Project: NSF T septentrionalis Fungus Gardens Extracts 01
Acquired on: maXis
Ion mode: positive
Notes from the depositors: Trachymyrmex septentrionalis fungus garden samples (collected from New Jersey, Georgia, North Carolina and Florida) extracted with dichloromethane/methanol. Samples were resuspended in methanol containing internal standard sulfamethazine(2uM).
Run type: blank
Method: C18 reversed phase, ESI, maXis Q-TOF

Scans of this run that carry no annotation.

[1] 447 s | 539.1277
# mz  intensity (%)
193.0747  8
223.0620  16
225.0384  43
225.0618  10
229.0572  15
281.0463  42
281.1385  20
283.0345  9
285.0185  46
286.0164  12
299.0615  100
299.9532  13
300.0560  19
305.9192  10
310.2007  14
344.9730  11
355.0742  58
356.0805  28
357.0683  20
360.0226  14
363.1424  11
373.0817  15
390.8904  9
406.9553  11
419.2475  12
458.3480  9
477.2723  12
537.3255  9

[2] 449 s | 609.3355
# mz  intensity (%)
262.0093  11
282.2946  18
285.9287  11
305.2441  9
314.0456  10
317.2283  13
344.9677  11
422.9106  9
475.1639  7
477.3191  9
496.7669  10
552.2673  11
607.3294  9
609.3325  100

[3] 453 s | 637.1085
# mz  intensity (%)
184.9633  5
190.0505  7
225.0503  9
230.9972  7
244.8158  13
252.2625  8
268.8716  9
292.9321  8
298.8912  5
304.0397  6
308.1941  6
309.2057  5
341.0331  9
357.0674  15
361.0266  16
362.0170  15
377.0226  9
408.8630  5
417.3909  5
455.2149  6
491.9901  5
524.2579  6
619.1040  16
623.1106  8
631.5096  8
633.3884  6
635.5038  8
637.1069  100

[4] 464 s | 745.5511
# mz  intensity (%)
195.0083  10
257.9014  25
258.8382  9
264.0975  11
265.2525  12
267.2706  35
290.2059  16
370.7519  9
371.1700  10
412.9973  9
473.0445  15
502.3282  12
514.7336  14
518.2286  14
521.8682  11
534.6616  20
561.5085  11
588.3997  10
589.1928  9
601.4949  18
603.1972  8
603.2700  8
603.5393  100
604.5375  40
606.5488  10
633.1424  11
666.3679  16
743.5732  8

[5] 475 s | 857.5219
# mz  intensity (%)
245.2251  16
280.0160  18
283.0179  100
284.0289  21
285.0255  13
348.2500  16
406.7731  13
443.2252  16
462.9237  13
500.3244  16
501.3373  19
502.3441  19
504.3492  15
550.2820  18
575.4938  20
578.2502  24
597.4794  23
599.4879  16
599.5322  31
600.4965  26
671.7717  15
673.4722  14
689.1999  15
745.0566  16
747.4746  18
767.4957  17
800.4431  17
821.4466  17

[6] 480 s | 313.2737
# mz  intensity (%)
192.9845  4
207.0292  12
209.0148  9
223.0245  8
225.0420  51
226.0404  11
227.0200  23
228.9932  8
229.9953  4
247.0138  10
248.9875  9
265.0197  66
266.0232  6
266.9992  46
267.9967  17
268.9951  12
281.0490  22
282.0472  10
283.0298  100
283.9954  4
284.0305  48
285.0136  12
286.0318  5
287.0342  3
299.0627  54
299.1510  5
300.0565  22
301.0548  9

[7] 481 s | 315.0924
# mz  intensity (%)
207.0379  3
209.0142  7
210.0141  8
223.0263  6
225.0415  43
226.0439  4
227.0229  13
229.0040  4
230.0022  4
248.0115  3
248.9906  14
249.9903  6
250.9858  5
265.0184  36
266.0137  8
266.9986  56
267.9979  26
268.9879  15
269.9973  6
281.0509  13
282.0552  6
283.0297  100
284.0316  25
285.0268  22
286.0177  3
299.0606  53
300.0616  14
301.0649  8

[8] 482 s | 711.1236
# mz  intensity (%)
223.0603  16
227.1257  11
248.9163  8
285.0180  9
287.1587  9
287.9953  7
301.0625  9
303.8678  9
322.8622  11
342.9747  9
343.0123  10
347.9768  8
357.0663  12
358.0742  9
359.0363  9
359.0717  8
392.1180  10
393.3916  8
402.9844  14
404.9757  10
415.0318  7
416.0417  7
417.0316  9
425.9996  8
498.8049  7
571.8923  9
693.1268  8
711.1336  100

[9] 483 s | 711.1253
# mz  intensity (%)
253.1422  4
285.0061  4
288.8557  3
301.0602  4
342.0169  4
344.9724  6
355.0744  4
360.0673  6
405.9894  4
416.0328  4
417.0359  3
417.0645  3
425.0043  6
429.1847  4
435.0572  3
495.0168  5
496.0937  4
538.7778  3
563.3011  3
573.4866  4
580.5658  5
635.0073  3
664.6190  3
665.2801  3
683.6330  4
685.1005  4
709.5912  4
711.1252  100

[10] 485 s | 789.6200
# mz  intensity (%)
184.0745  100
185.0739  17
186.0802  7
222.8848  5
263.2322  7
265.2492  7
280.1563  6
311.2586  6
393.2415  8
430.1686  7
458.7697  6
487.2070  5
496.5862  5
504.1673  7
574.2616  5
575.5002  20
576.5149  10
585.0472  5
602.5052  5
603.5361  17
605.5664  5
615.9982  5
622.3521  5
624.2980  5
731.4874  7
786.6924  5
787.1300  9
788.1052  6

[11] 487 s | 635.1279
# mz  intensity (%)
225.0416  12
253.1470  9
258.9370  18
270.0480  9
277.1459  10
282.0408  6
283.0605  9
299.0506  14
299.1095  7
301.0617  37
303.1849  10
312.9391  11
339.2171  13
346.8436  9
355.0610  7
357.0502  10
361.0258  6
378.3366  9
384.2034  9
391.2499  14
397.2276  14
444.9941  8
468.1211  12
497.3896  8
578.3131  10
617.3341  14
633.4318  8
635.1346  100

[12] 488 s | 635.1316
# mz  intensity (%)
223.0675  9
227.0448  4
268.0176  6
270.9739  4
281.0422  4
287.1292  3
288.0080  5
299.0707  13
300.0623  11
301.0588  7
303.0479  5
304.0267  4
355.0768  7
356.0668  7
357.0697  16
363.0155  4
369.2853  6
429.0901  8
446.8945  4
485.0424  5
496.0846  5
496.3970  4
505.1168  3
575.3687  5
617.4996  4
632.4884  3
633.5001  4
635.1244  100

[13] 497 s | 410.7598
# mz  intensity (%)
182.0286  16
215.1399  9
224.0183  9
251.0988  17
279.9769  10
301.0748  15
301.1443  6
319.1924  12
319.2322  21
320.1884  8
321.2173  10
323.7901  10
337.2017  100
337.3451  16
339.2051  19
342.1966  16
351.0312  19
355.2160  47
359.3095  5

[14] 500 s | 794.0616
# mz  intensity (%)
184.0750  100
185.0791  19
216.0552  27
266.2607  18
279.2727  14
325.2087  11
395.9962  19
405.3462  12
470.8478  12
493.3612  11
502.3606  14
509.7674  23
577.5113  33
578.4777  15
599.5045  16
602.5268  19
621.4922  40
623.4921  29
640.5919  18
721.4705  16
745.4886  35
746.4799  44
754.4537  13
782.5478  48
783.5874  25
784.5683  29
790.4627  14
792.4432  18

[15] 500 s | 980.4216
# mz  intensity (%)
232.9068  7
276.1958  7
289.0668  7
294.2077  10
327.0996  8
339.2482  7
420.9936  7
469.2419  6
504.2751  8
506.4335  6
560.1257  7
621.4733  16
622.4771  6
742.4185  7
745.4724  12
746.4702  15
782.5742  6
794.1200  9
804.5515  100
805.5565  42
806.5511  7
807.5697  11
832.5551  7
864.5134  12
877.4763  6
894.5895  6
950.4525  7
954.1552  9

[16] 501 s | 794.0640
# mz  intensity (%)
184.0748  100
185.0796  30
207.1539  15
222.0118  10
250.1757  8
267.1660  9
337.2697  14
370.7194  10
395.1846  9
498.3798  10
575.5066  11
576.4921  9
578.5163  14
599.4987  40
622.4916  16
623.5035  12
719.4533  12
721.4645  12
745.4767  58
748.5123  8
780.5513  16
780.6243  11
781.5450  13
782.4998  9
782.5673  58
783.5677  42
784.6107  12
791.6302  10

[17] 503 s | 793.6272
# mz  intensity (%)
178.1209  23
184.0779  49
184.1010  27
185.0786  12
192.1418  12
206.1688  12
209.1490  12
222.1804  20
236.1588  31
250.1784  100
251.1824  13
266.1715  68
267.2564  13
322.2848  13
406.3009  13
445.2849  12
563.1732  14
578.5526  16
597.4849  14
599.5073  26
600.4963  25
602.5324  16
606.5575  12
621.4819  56
622.5157  13
651.4230  16
745.5029  41
749.5228  13

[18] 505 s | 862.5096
# mz  intensity (%)
193.0988  5
262.0539  11
263.2392  6
283.0214  13
469.3607  5
502.3281  7
503.3360  7
599.5037  37
600.5016  7
601.5211  9
603.5541  13
621.4816  43
622.4921  18
623.4824  11
745.4768  66
746.4765  33
747.4921  17
748.4977  10
804.5521  100
805.5494  53
806.5624  14
807.5745  13
812.5021  6
824.5505  5
826.4617  10
827.6275  6
847.1216  6
859.6174  5

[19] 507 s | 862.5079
# mz  intensity (%)
184.0722  5
236.1706  5
244.0405  6
262.0478  7
267.0633  5
465.2345  7
524.3102  7
547.3337  5
589.5423  6
599.4973  10
600.5102  8
603.5233  11
619.4814  5
621.4789  57
622.1738  5
622.4901  30
623.5007  11
743.4444  5
745.4728  50
746.4794  29
747.4703  7
747.5096  7
748.5022  12
804.5480  100
805.5541  64
806.5638  28
807.5516  9
826.4534  8

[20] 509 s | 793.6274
# mz  intensity (%)
178.0856  7
178.1475  6
184.0744  50
185.0726  12
194.1155  8
206.1632  8
236.1589  33
237.1674  10
248.1727  7
250.1786  100
251.1789  10
266.1733  18
268.1824  7
291.0281  7
294.1629  6
300.2548  7
362.3025  8
576.4886  6
577.5004  6
579.5153  6
603.5198  9
621.4870  32
622.4808  9
623.4928  9
711.4252  6
745.4745  16
746.4729  15
782.5513  9

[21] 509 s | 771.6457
# mz  intensity (%)
173.1321  13
180.1731  12
184.0753  100
204.0662  14
228.1980  16
263.2382  13
338.3384  14
364.2927  11
390.1959  11
424.3260  16
453.2589  11
459.2742  11
502.3306  15
513.3179  13
523.4925  11
573.4977  12
574.4901  27
575.4989  47
584.5256  18
589.5268  41
590.5297  13
640.9922  12
656.4144  14
688.8226  12
717.4329  11
750.5363  11
756.6019  11
769.3795  15

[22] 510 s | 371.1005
# mz  intensity (%)
223.1331  3
225.0459  3
250.9776  5
266.9985  36
268.0024  10
268.9788  31
269.9746  5
270.9552  4
270.9775  5
281.0515  19
282.0414  5
283.0306  3
284.0290  4
285.0103  100
286.0060  15
287.0128  12
299.0605  40
300.0685  11
301.0609  5
303.0204  16
304.0226  6
355.0721  4

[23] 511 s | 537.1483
# mz  intensity (%)
207.0301  8
223.0631  48
224.0636  10
225.0423  60
226.0433  19
227.0252  7
266.9997  41
268.0015  9
268.9800  19
281.0509  25
282.0501  5
283.0349  6
285.0082  100
286.0094  26
287.0117  12
299.0613  99
300.0609  30
301.0605  11
303.0200  27
304.0243  7
305.0166  5
344.9756  5
355.0693  100
356.0699  48
357.0652  21
359.0317  13
373.0834  14
375.0804  5

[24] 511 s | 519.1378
# mz  intensity (%)
213.0049  7
223.0673  6
225.0394  9
227.0187  6
255.1401  6
265.0220  6
268.9903  7
269.9754  8
275.1927  7
281.0491  23
282.0601  7
283.0418  21
285.0192  13
295.1504  9
296.1570  7
299.0601  100
300.0650  16
326.9651  17
327.9654  8
343.0051  11
344.9784  28
345.9754  14
346.1588  9
346.9744  6
359.0350  18
359.2211  6
360.0289  7
361.0281  7

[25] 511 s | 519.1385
# mz  intensity (%)
176.9884  7
207.0311  9
208.0368  7
213.1637  8
216.1532  10
225.0461  8
265.0205  8
267.1146  6
268.9969  6
281.0535  35
283.0373  15
299.0621  100
299.2223  7
300.0607  29
301.0644  22
317.0805  9
326.9679  16
327.9674  10
341.0180  6
342.9911  6
344.9760  31
345.9726  12
356.0821  6
359.0314  18
416.0400  7
417.0215  17
466.7865  7
517.3770  6

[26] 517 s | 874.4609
# mz  intensity (%)
221.0826  17
275.9709  25
283.0119  14
293.9784  59
295.9722  14
355.0682  14
450.3715  14
476.2585  14
501.1859  14
502.3251  100
503.3267  95
558.2335  14
575.4982  19
581.2887  24
592.2031  14
599.4936  25
600.5010  30
621.4843  30
745.4916  15
746.4804  19
758.4949  19
760.4852  40
804.5632  25
806.5425  15
820.5168  13
826.4294  17
856.5022  15
871.7256  13

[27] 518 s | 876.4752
# mz  intensity (%)
235.1311  15
238.1650  14
256.2609  16
275.9649  33
293.9809  38
295.9788  41
431.2720  18
502.3286  100
503.3346  30
505.3403  16
559.5123  15
560.2524  18
575.5016  39
597.4817  19
599.5159  20
600.5002  20
621.4736  20
625.5251  16
721.4853  15
728.2709  14
745.4880  19
746.4921  22
760.4888  20
761.4876  21
804.5541  19
805.5607  25
806.5570  19
821.6401  17

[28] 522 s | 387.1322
# mz  intensity (%)
225.0391  16
239.0899  5
247.0193  8
260.1050  6
265.0136  5
266.9937  3
267.0194  10
267.0805  13
268.9765  4
270.9595  4
281.0476  25
282.0433  6
283.0343  24
284.0367  10
285.0217  13
299.0595  100
300.0634  28
300.7178  3
301.0600  15
302.0883  3
341.1989  6
355.1277  10
362.0527  6

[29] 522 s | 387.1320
# mz  intensity (%)
179.1929  3
225.0445  7
226.0439  4
239.0945  3
240.0925  3
265.0214  14
266.0184  5
266.9969  10
268.9942  6
281.0503  33
282.0488  7
283.0337  17
284.0302  6
284.0622  4
285.0156  4
286.1786  3
299.0630  100
300.0640  22
301.0589  19
317.0723  5

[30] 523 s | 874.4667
# mz  intensity (%)
184.0743  25
277.9675  12
291.9818  37
293.9786  30
295.9735  20
338.1755  16
409.3626  13
471.2085  12
502.3281  100
503.3367  15
504.3394  39
560.2404  12
570.1876  13
592.2220  15
599.4991  43
600.5082  14
621.4758  18
655.4368  13
711.5173  12
746.4799  21
760.4825  19
761.5100  12
788.5256  16
794.4958  12
804.5654  37
805.5566  38
817.7604  12
822.5337  15
